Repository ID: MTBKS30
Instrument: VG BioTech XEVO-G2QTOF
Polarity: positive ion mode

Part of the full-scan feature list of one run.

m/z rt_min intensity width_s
545.265 6.51 2.2e2 4
147.933 6.51 1.9e2 7
458.298 6.51 1.8e2 4
265.157 6.52 4.7e2 6
437.266 6.52 3.8e2 6
457.289 6.52 3.1e2 5
691.361 6.52 2.9e2 3
184.984 6.52 2.4e2 5
309.183 6.52 1.5e2 4
609.296 6.52 1.4e2 3
589.345 6.52 1.4e2 4
311.199 6.53 5.4e2 3
534.347 6.53 5.2e2 3
293.199 6.53 4.2e2 3
535.342 6.53 1.9e2 6
505.297 6.53 1.6e2 4
504.274 6.53 1.4e2 3
293.191 6.54 7.8e2 6
487.268 6.54 5.7e2 5
311.203 6.54 5.7e2 6
528.239 6.54 1.9e2 4
583.214 6.54 1.4e2 7
417.244 6.54 4.5e2 6
472.270 6.54 4.2e2 4
454.275 6.54 4.1e2 5
509.237 6.54 2.6e2 6
443.328 6.54 2.5e2 5
625.255 6.54 2.0e2 3
525.204 6.54 2.0e2 5
553.304 6.54 1.6e2 5
511.258 6.54 1.4e2 5
237.182 6.54 1.3e2 5
203.177 6.55 4.9e2 4
561.246 6.55 4.6e2 4
277.217 6.55 4.5e2 4
472.287 6.55 3.6e2 5
314.136 6.55 3.1e2 3
488.289 6.55 2.1e2 5
869.452 6.55 2.1e2 3
408.302 6.55 2.0e2 5
239.203 6.55 1.5e2 6
283.169 6.58 7.6e2 6
393.175 6.58 3.7e2 6
590.281 6.58 1.5e2 7
157.999 6.58 3.6e2 4
488.308 6.58 2.4e2 3
408.292 6.58 1.8e2 5
217.198 6.58 1.6e2 4
110.020 6.59 2.4e2 6
188.955 6.59 2.4e2 4
219.174 6.59 1.9e2 2
661.258 6.59 2.5e2 3
175.148 6.59 2.1e2 5
509.225 6.59 1.3e2 1
451.244 6.60 4.5e2 8
449.230 6.60 2.9e2 5
441.299 6.60 2.8e2 2
130.010 6.60 2.3e2 5
580.305 6.60 2.3e2 1
111.522 6.60 2.3e2 6
624.280 6.60 1.8e2 7
217.193 6.61 3.5e2 1
235.170 6.61 2.8e2 3
186.955 6.61 2.0e2 5
268.177 6.61 1.8e2 2
415.231 6.61 1.8e2 4
295.224 6.61 1.7e2 1
527.234 6.61 1.5e2 1
525.277 6.61 1.6e2 3
398.292 6.61 1.6e2 2
609.273 6.61 4.7e2 2
147.116 6.61 1.8e2 5
135.117 6.61 1.8e2 2
662.259 6.61 1.5e2 4
143.039 6.61 1.5e2 3
128.949 6.61 1.5e2 5
567.224 6.61 1.5e2 2
503.271 6.61 1.4e2 4
465.229 6.62 4.4e2 3
201.164 6.62 3.4e2 10
377.176 6.62 2.8e2 5
90.506 6.62 2.3e2 3
426.305 6.62 1.8e2 3
153.124 6.62 1.6e2 3
158.002 6.62 5.6e2 2
142.119 6.62 2.4e2 2
285.219 6.62 1.6e2 2
483.280 6.62 1.4e2 2
581.292 6.62 1.3e2 2
407.293 6.63 5.0e2 3
184.987 6.63 4.2e2 2
425.310 6.63 3.2e2 3
434.238 6.63 2.5e2 1
225.168 6.63 1.8e2 1
311.207 6.63 1.8e2 1
163.040 6.63 1.7e2 2
527.197 6.63 1.7e2 2
149.930 6.63 1.6e2 4
169.978 6.63 1.5e2 2
113.016 6.63 1.4e2 6
151.148 6.63 1.3e2 2
469.262 6.63 7.0e2 3
130.008 6.63 3.0e2 4
283.175 6.63 2.9e2 3
241.192 6.63 2.4e2 3
467.246 6.63 2.2e2 6
483.242 6.63 1.8e2 2
457.291 6.63 1.4e2 3
486.285 6.63 3.0e2 2
177.057 6.63 2.3e2 3
365.142 6.63 1.8e2 3
285.183 6.64 2.4e2 2
142.122 6.64 2.1e2 4
147.930 6.64 1.6e2 4
534.350 6.64 1.5e2 3
109.102 6.64 1.3e2 2
552.225 6.64 2.1e2 2
139.111 6.64 1.8e2 7
221.188 6.64 1.7e2 2
535.237 6.64 1.6e2 2
436.256 6.65 4.7e2 2
443.320 6.65 3.8e2 2
231.045 6.65 2.0e2 3
305.247 6.65 1.6e2 6
102.013 6.65 1.4e2 5
259.205 6.65 4.4e2 4
436.253 6.65 3.6e2 3
470.262 6.65 3.3e2 3
552.245 6.65 2.1e2 3
130.965 6.65 1.9e2 11
509.234 6.65 1.6e2 2
433.256 6.65 1.4e2 3
472.284 6.66 3.5e2 4
527.237 6.66 2.2e2 3
417.249 6.66 2.1e2 4
545.265 6.66 1.4e2 3
224.165 6.66 6.3e2 4
533.217 6.66 5.7e2 4
514.320 6.66 4.2e2 2
454.275 6.66 2.3e2 4
311.202 6.66 2.1e2 2
293.192 6.66 6.9e2 3
186.956 6.66 2.1e2 4
503.265 6.66 1.6e2 2
507.215 6.67 3.6e2 3
153.127 6.67 2.4e2 2
377.184 6.67 2.3e2 6
534.213 6.67 2.2e2 2
351.230 6.67 1.8e2 7
173.131 6.67 1.5e2 5
265.165 6.67 3.9e2 2
532.317 6.67 1.6e2 2
608.311 6.67 1.4e2 1
523.203 6.67 1.4e2 3
183.137 6.67 1.3e2 4
534.227 6.67 3.3e2 3
177.053 6.67 3.3e2 4
486.275 6.67 2.5e2 1
580.294 6.67 2.2e2 6
610.270 6.67 2.1e2 3
121.101 6.67 1.8e2 4
128.952 6.67 1.6e2 1
513.276 6.67 1.3e2 2
425.302 6.68 2.9e2 2
836.435 6.68 2.3e2 6
472.263 6.68 1.7e2 2
169.977 6.68 1.5e2 3
275.201 6.68 1.5e2 2
488.286 6.68 2.2e2 1
381.136 6.68 2.1e2 3
271.243 6.68 1.7e2 1
235.207 6.68 1.5e2 2
109.100 6.68 1.4e2 1
287.242 6.68 3.4e2 2
125.095 6.68 2.0e2 6
130.009 6.68 1.9e2 4
188.956 6.68 1.8e2 5
407.298 6.68 1.7e2 3
149.135 6.68 1.5e2 1
213.157 6.68 1.4e2 2
284.174 6.68 1.4e2 4
609.269 6.69 5.2e2 2
469.270 6.69 3.5e2 2
527.245 6.69 2.3e2 1
143.039 6.69 1.8e2 6
417.234 6.69 1.8e2 1
139.111 6.69 1.8e2 2
439.287 6.69 6.1e2 3
433.244 6.69 2.3e2 3
110.020 6.70 2.9e2 4
457.286 6.70 2.1e2 1
301.217 6.70 1.5e2 4
526.229 6.70 1.5e2 4
532.328 6.70 7.7e2 4
441.299 6.70 5.2e2 5
440.293 6.70 3.2e2 3
470.260 6.70 2.2e2 5
130.005 6.70 2.1e2 8
443.316 6.70 1.9e2 4
135.116 6.70 1.8e2 5
